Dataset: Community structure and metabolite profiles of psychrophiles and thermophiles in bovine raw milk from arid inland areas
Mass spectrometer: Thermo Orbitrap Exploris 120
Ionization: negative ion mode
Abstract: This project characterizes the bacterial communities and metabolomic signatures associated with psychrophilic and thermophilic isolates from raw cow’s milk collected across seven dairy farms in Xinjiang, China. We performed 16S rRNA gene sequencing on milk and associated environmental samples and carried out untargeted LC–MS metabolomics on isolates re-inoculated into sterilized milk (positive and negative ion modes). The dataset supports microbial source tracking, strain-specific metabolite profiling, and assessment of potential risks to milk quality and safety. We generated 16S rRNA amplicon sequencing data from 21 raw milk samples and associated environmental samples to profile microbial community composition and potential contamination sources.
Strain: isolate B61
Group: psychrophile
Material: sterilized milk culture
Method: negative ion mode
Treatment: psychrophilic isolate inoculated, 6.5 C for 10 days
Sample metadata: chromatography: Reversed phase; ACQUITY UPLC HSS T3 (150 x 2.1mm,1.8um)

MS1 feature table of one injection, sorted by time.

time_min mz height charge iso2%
0.75 248.8802 1.5e5 - -
0.75 251.8815 1.2e5 - -
0.75 155.9113 1.1e5 - -
0.75 157.9084 8.6e4 - -
0.75 187.0421 6.2e4 - -
0.75 256.8799 3.8e4 - -
0.75 317.9228 3.6e4 - -
0.75 159.9055 2.7e4 - -
0.75 221.0126 2.6e4 - -
0.75 315.9269 1.3e5 - -
0.75 254.8836 9.6e4 - -
0.75 237.9496 7.7e4 - -
0.75 773.2135 4.3e4 2 -
0.75 137.8737 2.3e4 - -
0.76 339.9273 9.9e4 - -
0.76 611.1602 8.6e4 - -
0.76 530.1339 7.0e4 2 -
0.76 612.1600 6.6e4 2 -
0.76 531.1327 6.2e4 2 -
0.76 693.1859 4.8e4 - -
0.76 692.1865 4.6e4 - -
0.76 171.8888 3.6e4 - -
0.76 119.9472 3.4e4 - -
0.76 186.9247 3.2e4 - -
0.76 261.8216 2.1e5 - -
0.76 863.2448 2.0e5 1 38
0.76 259.8203 1.9e5 - -
0.76 255.8229 1.7e5 - -
0.76 193.8544 1.5e5 - -
0.76 252.8450 1.4e5 - -
0.76 485.1513 1.4e5 1 -
0.76 258.8220 1.3e5 - -
0.76 250.8436 1.2e5 - -
0.76 249.8449 1.1e5 - -
0.76 263.8169 1.1e5 - -
0.76 260.8198 1.0e5 - -
0.76 246.8459 1.0e5 - -
0.76 248.8437 9.2e4 - -
0.76 124.9841 8.8e4 - -
0.76 140.9864 7.4e4 - -
0.76 262.8188 7.2e4 - -
0.76 220.8731 7.1e4 - -
0.76 354.9121 6.2e4 - -
0.76 265.8213 5.5e4 - -
0.76 215.0673 4.4e4 - -
0.76 170.9971 4.4e4 - -
0.76 333.9027 3.3e4 - -
0.76 774.7144 2.1e4 - -
0.76 164.9274 1.6e4 - -
0.77 421.0347 1.9e5 - -
0.77 423.0328 1.8e5 - -
0.77 437.0971 1.0e5 - -
0.77 187.0977 7.8e4 - -
0.77 172.8426 3.8e4 - -
0.77 125.0245 3.0e4 - -
0.77 155.8657 1.8e5 - -
0.77 483.1024 1.6e5 - -
0.77 219.8751 1.1e5 - -
0.77 347.9255 1.1e5 - -
0.77 197.9061 9.8e4 - -
0.77 491.1373 9.0e4 - -
0.77 165.0194 8.4e4 - -
0.77 213.9509 6.0e4 - -
0.77 187.0613 5.3e4 - -
0.78 238.0834 1.3e5 - -
0.78 908.2736 6.7e4 - -
0.78 110.9749 6.6e4 - -
0.78 112.9551 5.9e4 - -
0.78 150.8896 5.8e4 - -
0.78 115.9208 3.7e4 - -
0.78 118.8995 2.7e4 - -
0.78 711.2206 1.4e5 - -
0.78 439.0864 7.7e4 - -
0.78 300.9991 7.4e4 - -
0.78 873.2732 6.1e4 - -
0.78 201.8021 5.9e4 - -
0.79 881.2547 1.4e5 1 46
0.79 138.8901 8.2e4 - -
0.79 427.0678 6.6e4 - -
0.79 503.1616 6.1e4 - -
0.79 192.8564 5.9e4 - -
0.79 212.1041 1.5e5 - -
0.79 329.0839 1.3e5 - -
0.79 110.9758 1.1e5 - -
0.79 171.0664 9.8e4 - -
0.79 474.1470 4.4e4 - -
0.79 104.0354 2.9e4 - -
0.80 126.9045 1.0e5 - -
0.80 345.8827 6.1e4 - -
0.80 712.2241 3.9e4 - -
0.80 729.2316 1.5e5 1 -
0.80 343.8856 1.1e5 - -
0.80 266.0882 9.5e4 - -
0.80 156.9635 6.5e4 - -
0.80 302.0650 5.4e4 - -
0.80 597.0738 4.1e4 - -
0.80 527.1287 1.6e5 - -
0.80 441.0346 9.0e4 - -
0.80 259.8163 8.7e4 - -
0.80 312.0939 7.8e4 - -
